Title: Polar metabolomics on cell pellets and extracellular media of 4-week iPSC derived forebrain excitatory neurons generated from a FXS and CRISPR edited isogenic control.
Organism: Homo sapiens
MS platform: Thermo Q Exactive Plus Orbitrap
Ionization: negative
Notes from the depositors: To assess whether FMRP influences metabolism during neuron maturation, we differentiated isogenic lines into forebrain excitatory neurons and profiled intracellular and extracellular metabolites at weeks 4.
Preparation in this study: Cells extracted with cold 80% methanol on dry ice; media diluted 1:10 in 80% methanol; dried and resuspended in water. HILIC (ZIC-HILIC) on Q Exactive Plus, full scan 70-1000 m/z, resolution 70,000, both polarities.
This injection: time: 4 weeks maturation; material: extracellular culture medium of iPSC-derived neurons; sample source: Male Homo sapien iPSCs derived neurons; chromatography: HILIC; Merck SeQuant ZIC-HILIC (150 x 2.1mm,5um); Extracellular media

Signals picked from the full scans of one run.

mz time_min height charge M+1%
231.100 3.81 1.7e5 - -
199.098 3.81 1.7e5 - -
153.066 3.81 1.7e5 - -
282.111 3.81 1.7e5 - -
257.079 3.81 1.7e5 - -
267.100 3.81 1.7e5 - -
182.056 3.81 1.7e5 - -
264.101 3.81 1.6e5 1 8
181.051 3.81 1.6e5 - -
249.089 3.81 1.6e5 1 13
194.057 3.81 1.6e5 - -
215.057 3.81 1.6e5 - -
240.100 3.81 1.6e5 - -
179.093 3.81 1.6e5 - -
259.095 3.81 1.6e5 - -
141.020 3.81 1.5e5 - -
239.069 3.81 1.5e5 - -
168.077 3.81 1.5e5 - -
246.100 3.81 1.5e5 - -
180.041 3.81 1.5e5 - -
164.057 3.81 1.5e5 - -
152.082 3.81 1.5e5 - -
231.089 3.81 1.4e5 - -
176.093 3.81 1.4e5 - -
217.084 3.81 1.4e5 - -
215.068 3.81 1.4e5 - -
139.061 3.81 1.4e5 - -
248.080 3.81 1.4e5 - -
258.100 3.81 1.4e5 - -
195.067 3.81 1.4e5 - -
103.029 3.81 1.4e5 - -
244.120 3.81 1.3e5 - -
238.085 3.81 1.3e5 - -
278.116 3.81 1.3e5 1 9
250.085 3.81 1.3e5 - -
127.014 3.81 1.2e5 - -
201.041 3.81 1.2e5 - -
294.111 3.81 1.2e5 - -
80.010 3.81 1.2e5 - -
245.116 3.81 1.2e5 - -
238.073 3.81 1.2e5 - -
226.085 3.81 1.2e5 - -
235.074 3.81 1.2e5 - -
265.121 3.81 1.2e5 - -
296.127 3.81 1.1e5 - -
268.096 3.81 1.1e5 - -
229.073 3.81 1.1e5 - -
254.105 3.81 1.1e5 - -
234.100 3.81 1.1e5 - -
281.116 3.81 1.1e5 1 8
241.121 3.81 1.1e5 - -
85.039 3.81 1.1e5 - -
263.105 3.81 1.1e5 1 16
242.068 3.81 1.1e5 - -
112.998 3.81 1.1e5 - -
167.045 3.81 1.0e5 - -
285.111 3.81 1.0e5 - -
256.084 3.81 1.0e5 - -
205.109 3.81 9.9e4 - -
233.068 3.81 9.9e4 - -
195.052 3.81 9.8e4 - -
270.111 3.81 9.8e4 - -
140.034 3.81 9.5e4 - -
309.122 3.81 9.0e4 - -
292.132 3.81 9.0e4 - -
283.095 3.81 8.8e4 - -
203.068 3.81 8.8e4 - -
272.116 3.81 8.7e4 - -
276.101 3.81 8.7e4 1 16
235.083 3.81 8.6e4 - -
308.127 3.81 8.6e4 - -
279.100 3.81 8.5e4 - -
178.098 3.81 8.5e4 - -
256.095 3.81 8.4e4 - -
204.066 3.86 2.8e5 - -
106.044 3.86 1.5e5 - -
126.055 3.86 1.4e5 - -
215.009 3.86 9.7e4 - -
265.050 3.86 9.6e4 - -
117.020 3.88 4.1e5 - -
100.984 3.88 1.5e5 - -
107.049 3.88 9.5e4 - -
136.990 3.91 2.0e5 - -
113.023 3.91 1.6e5 - -
179.034 3.93 1.8e5 - -
213.186 3.93 8.8e4 - -
162.959 4.05 2.5e5 - -
106.044 4.05 8.4e4 - -
103.039 4.08 7.1e5 - -
206.046 4.08 9.6e4 - -
87.007 4.17 6.6e5 - -
122.966 4.17 9.1e4 - -
228.932 4.20 1.4e5 - -
145.013 4.25 1.7e5 - -
110.975 4.27 2.7e5 - -
115.014 4.27 1.5e5 - -
303.110 4.29 1.1e5 - -
198.088 4.32 1.3e5 - -
99.008 4.32 1.1e5 - -
249.055 4.34 1.8e5 - -
259.120 4.35 5.9e5 1 14
117.020 4.37 2.4e5 - -
185.046 4.37 1.6e5 - -
109.003 4.37 9.5e4 - -
325.092 4.37 8.4e4 - -
228.089 4.39 2.3e5 - -
223.073 4.39 1.2e5 - -
240.085 4.42 1.2e5 - -
117.055 4.44 4.7e5 - -
243.081 4.46 1.7e5 - -
143.035 4.46 1.6e5 - -
104.024 4.46 1.4e5 - -
100.998 4.46 1.1e5 - -
194.905 4.49 1.1e5 - -
173.957 4.49 8.5e4 - -
84.950 4.51 2.5e5 - -
82.953 4.54 5.9e5 - -
225.089 4.54 3.1e5 1 14
117.020 4.54 2.9e5 - -
228.089 4.54 2.9e5 - -
165.077 4.54 2.7e5 - -
230.105 4.54 1.8e5 - -
239.105 4.54 1.8e5 - -
243.100 4.54 1.7e5 - -
255.100 4.54 1.4e5 - -
241.084 4.54 1.3e5 - -
223.073 4.54 1.3e5 - -
253.085 4.54 1.3e5 - -
224.094 4.54 1.2e5 - -
219.088 4.54 1.2e5 - -
251.105 4.54 1.2e5 - -
244.084 4.54 1.1e5 - -
267.100 4.54 9.8e4 - -
278.116 4.54 8.9e4 - -
220.084 4.54 8.5e4 - -
212.075 4.61 1.1e5 - -
130.050 4.63 3.0e5 - -
164.057 4.63 1.4e5 - -
144.102 4.63 8.8e4 - -
89.023 4.66 8.4e5 - -
181.050 4.66 7.6e5 1 10
136.051 4.66 7.1e5 - -
391.126 4.70 1.8e5 1 24
235.072 4.70 1.7e5 - -
207.081 4.70 1.2e5 - -
464.171 4.71 9.8e4 - -
117.019 4.73 2.3e5 - -
135.011 4.73 2.2e5 - -
144.066 4.73 1.3e5 - -
174.055 4.73 1.0e5 - -
76.969 4.75 6.2e5 - -
204.064 4.75 4.7e5 - -
123.044 4.75 1.3e5 - -
154.086 4.75 9.9e4 - -
603.160 4.76 9.9e4 1 28
93.033 4.78 5.2e5 - -
169.097 4.78 4.3e5 - -
72.008 4.78 2.4e5 - -
118.065 4.78 2.0e5 - -
152.071 4.78 1.6e5 - -
312.172 4.78 1.2e5 - -
401.133 4.78 1.2e5 - -
329.151 4.78 1.1e5 - -
103.998 4.78 1.1e5 - -
158.081 4.78 1.0e5 - -
144.029 4.78 9.9e4 - -
190.050 4.78 9.5e4 - -
569.254 4.78 8.4e4 - -
538.194 4.78 3.7e5 1 30
148.048 4.80 7.0e5 - -
165.068 4.80 6.9e5 - -
89.023 4.80 6.9e5 - -
281.036 4.80 6.3e5 - -
170.091 4.80 5.9e5 - -
375.160 4.80 1.8e5 1 29
146.060 4.80 1.7e5 - -
326.188 4.80 1.7e5 - -
385.071 4.80 1.4e5 - -
132.867 4.80 1.2e5 - -
249.049 4.80 1.0e5 - -
236.105 4.80 1.0e5 - -
115.058 4.80 1.0e5 - -
222.030 4.80 1.0e5 - -
367.107 4.80 1.6e5 - -
232.925 4.82 1.7e5 - -
227.080 4.82 1.0e5 - -
110.975 4.82 9.7e4 - -
134.046 4.85 6.3e5 - -
164.080 4.85 5.7e5 - -
265.148 4.85 3.4e5 - -
192.066 4.85 2.3e5 - -
410.158 4.85 2.1e5 1 24
164.093 4.85 2.1e5 - -
208.934 4.85 1.9e5 - -
339.038 4.85 1.9e5 - -
238.128 4.85 1.5e5 - -
96.968 4.85 1.0e5 - -
364.034 4.85 1.0e5 - -
340.034 4.85 9.6e4 - -
108.019 4.87 8.2e5 - -
177.077 4.87 8.2e5 - -
149.046 4.87 8.0e5 - -
187.062 4.87 8.0e5 - -
214.072 4.87 7.6e5 - -
93.008 4.87 7.6e5 - -
116.024 4.87 7.1e5 - -
160.051 4.87 7.1e5 - -
202.073 4.87 7.0e5 - -
173.046 4.87 6.9e5 - -
210.078 4.87 6.7e5 - -
216.088 4.87 6.6e5 - -
196.061 4.87 6.2e5 - -
213.089 4.87 6.0e5 - -
158.046 4.87 5.8e5 - -
183.067 4.87 5.8e5 - -
184.062 4.87 5.8e5 - -
133.040 4.87 5.6e5 - -
119.024 4.87 5.5e5 - -
190.073 4.87 5.4e5 - -
185.082 4.87 5.1e5 - -
174.066 4.87 5.0e5 - -
200.094 4.87 4.8e5 - -
161.082 4.87 4.8e5 - -
120.019 4.87 4.7e5 - -
117.019 4.87 4.6e5 - -
225.089 4.87 4.6e5 1 14
150.030 4.87 4.6e5 - -
164.046 4.87 4.5e5 - -
201.078 4.87 4.5e5 - -
156.056 4.87 4.5e5 - -
212.094 4.87 4.4e5 - -
108.038 4.87 4.4e5 - -
89.013 4.87 4.2e5 - -
191.093 4.87 4.2e5 - -
228.089 4.87 4.0e5 - -
188.057 4.87 3.9e5 - -
155.035 4.87 3.8e5 - -
159.030 4.87 3.8e5 - -
191.057 4.87 3.7e5 - -
166.061 4.87 3.7e5 - -
147.030 4.87 3.5e5 - -
164.059 4.87 3.5e5 - -
135.067 4.87 3.4e5 - -
174.077 4.87 3.4e5 - -
158.035 4.87 3.2e5 - -
239.105 4.87 3.2e5 - -
211.073 4.87 3.2e5 - -
162.078 4.87 3.1e5 - -
142.040 4.87 3.1e5 - -
169.051 4.87 3.0e5 - -
135.019 4.87 2.9e5 - -
199.073 4.87 2.9e5 - -
241.084 4.87 2.9e5 - -
243.100 4.87 2.9e5 - -
237.089 4.87 2.8e5 - -
255.100 4.87 2.8e5 - -
179.056 4.87 2.8e5 - -
176.057 4.87 2.7e5 - -
242.105 4.87 2.7e5 - -
178.061 4.87 2.7e5 - -
230.104 4.87 2.7e5 - -
151.062 4.87 2.6e5 - -
188.093 4.87 2.6e5 - -
162.030 4.87 2.6e5 - -
98.035 4.87 2.6e5 - -
176.082 4.87 2.5e5 - -
143.035 4.87 2.5e5 - -
213.078 4.87 2.5e5 - -
205.073 4.87 2.5e5 - -
176.046 4.87 2.5e5 - -
226.073 4.87 2.5e5 - -
148.062 4.87 2.4e5 - -
245.078 4.87 2.3e5 - -
199.062 4.87 2.3e5 - -
185.046 4.87 2.3e5 - -
117.045 4.87 2.2e5 - -
224.094 4.87 2.2e5 - -
182.046 4.87 2.2e5 - -
203.057 4.87 2.1e5 - -
229.084 4.87 2.1e5 - -
177.041 4.87 2.0e5 - -
252.100 4.87 2.0e5 - -
240.089 4.87 1.9e5 - -
180.077 4.87 1.9e5 - -
230.068 4.87 1.9e5 - -
227.105 4.87 1.8e5 - -
223.073 4.87 1.8e5 - -
189.041 4.87 1.8e5 - -
244.084 4.87 1.7e5 - -
172.051 4.87 1.7e5 - -
115.029 4.87 1.7e5 - -
94.040 4.87 1.7e5 - -
217.073 4.87 1.7e5 - -
93.044 4.87 1.6e5 - -
125.071 4.87 1.6e5 - -
219.088 4.87 1.6e5 - -
149.054 4.87 1.6e5 - -
215.093 4.87 1.6e5 - -
232.084 4.87 1.5e5 - -
257.116 4.87 1.5e5 - -
266.118 4.87 1.5e5 1 7
222.078 4.87 1.4e5 - -
151.070 4.87 1.4e5 - -
253.084 4.87 1.3e5 - -
244.120 4.87 1.3e5 - -
249.089 4.87 1.3e5 - -
268.096 4.87 1.3e5 - -
269.116 4.87 1.3e5 - -
231.100 4.87 1.3e5 - -
238.085 4.87 1.3e5 - -
264.100 4.87 1.3e5 - -
212.057 4.87 1.2e5 - -
253.121 4.87 1.2e5 - -
282.111 4.87 1.2e5 - -
240.100 4.87 1.2e5 - -
271.095 4.87 1.2e5 - -
226.084 4.87 1.2e5 - -
267.100 4.87 1.2e5 - -
119.035 4.87 1.1e5 - -
155.045 4.87 1.1e5 - -
259.095 4.87 1.1e5 - -
278.116 4.87 1.1e5 - -
231.088 4.87 1.0e5 - -
239.069 4.87 1.0e5 - -
321.122 4.87 1.0e5 - -
229.072 4.87 1.0e5 - -
258.100 4.87 9.9e4 - -
227.068 4.87 9.7e4 - -
254.105 4.87 9.6e4 - -
468.129 4.87 9.5e4 - -
246.100 4.87 9.1e4 - -
254.116 4.87 9.0e4 - -
256.084 4.87 8.8e4 - -
281.116 4.87 8.8e4 - -
234.100 4.87 8.6e4 - -
162.056 4.89 2.6e5 - -
126.019 4.89 1.4e5 - -
139.006 4.89 1.0e5 - -
515.107 4.89 9.9e4 1 19
300.111 4.89 8.4e4 - -
267.066 4.92 6.4e5 1 10
93.033 4.92 5.5e5 - -
256.029 4.92 1.5e5 - -
294.179 4.92 1.5e5 1 8
133.065 4.92 1.2e5 - -
136.990 4.92 1.2e5 - -
212.075 4.92 1.1e5 - -
336.899 4.92 8.9e4 - -
509.154 4.92 2.3e5 1 31
170.996 4.94 2.9e5 - -
322.092 4.96 7.8e5 1 17
329.049 4.96 2.1e5 - -
258.921 4.96 9.9e4 - -
251.107 4.99 2.6e5 - -
72.008 4.99 1.2e5 - -
160.061 5.01 3.5e5 - -
164.082 5.01 2.6e5 - -
104.024 5.01 2.4e5 - -
165.077 5.01 2.4e5 - -
116.034 5.01 2.0e5 - -
137.046 5.01 1.9e5 - -
115.014 5.01 1.9e5 - -
97.003 5.01 1.7e5 - -
118.003 5.01 1.6e5 - -
106.048 5.01 1.4e5 - -
185.046 5.01 1.4e5 - -
149.035 5.01 1.3e5 - -
218.068 5.01 1.2e5 - -
201.089 5.01 1.1e5 - -
194.905 5.01 1.0e5 - -
137.071 5.01 1.0e5 - -
96.044 5.01 9.7e4 - -
153.066 5.01 9.6e4 - -
344.074 5.01 9.1e4 1 11
123.066 5.01 8.8e4 - -
160.070 5.01 8.6e4 - -
178.073 5.01 8.5e4 - -
126.030 5.01 8.5e4 - -
215.068 5.01 8.4e4 - -
157.012 5.04 6.1e5 - -
293.052 5.04 4.5e5 1 11
228.089 5.04 3.4e5 1 3
199.062 5.04 2.0e5 - -
224.094 5.04 1.9e5 - -
115.029 5.04 1.8e5 - -
170.046 5.04 1.6e5 - -
182.046 5.04 1.6e5 - -
230.068 5.04 1.5e5 - -
253.085 5.04 1.5e5 - -
217.073 5.04 1.5e5 - -
197.083 5.04 1.3e5 - -
264.101 5.04 1.2e5 - -
207.088 5.04 1.0e5 - -
226.084 5.04 9.8e4 - -
226.109 5.04 9.3e4 - -
282.111 5.04 9.1e4 - -
132.044 5.04 9.0e4 - -
199.098 5.04 8.7e4 - -
131.043 5.04 8.6e4 - -
197.005 5.06 2.1e5 - -
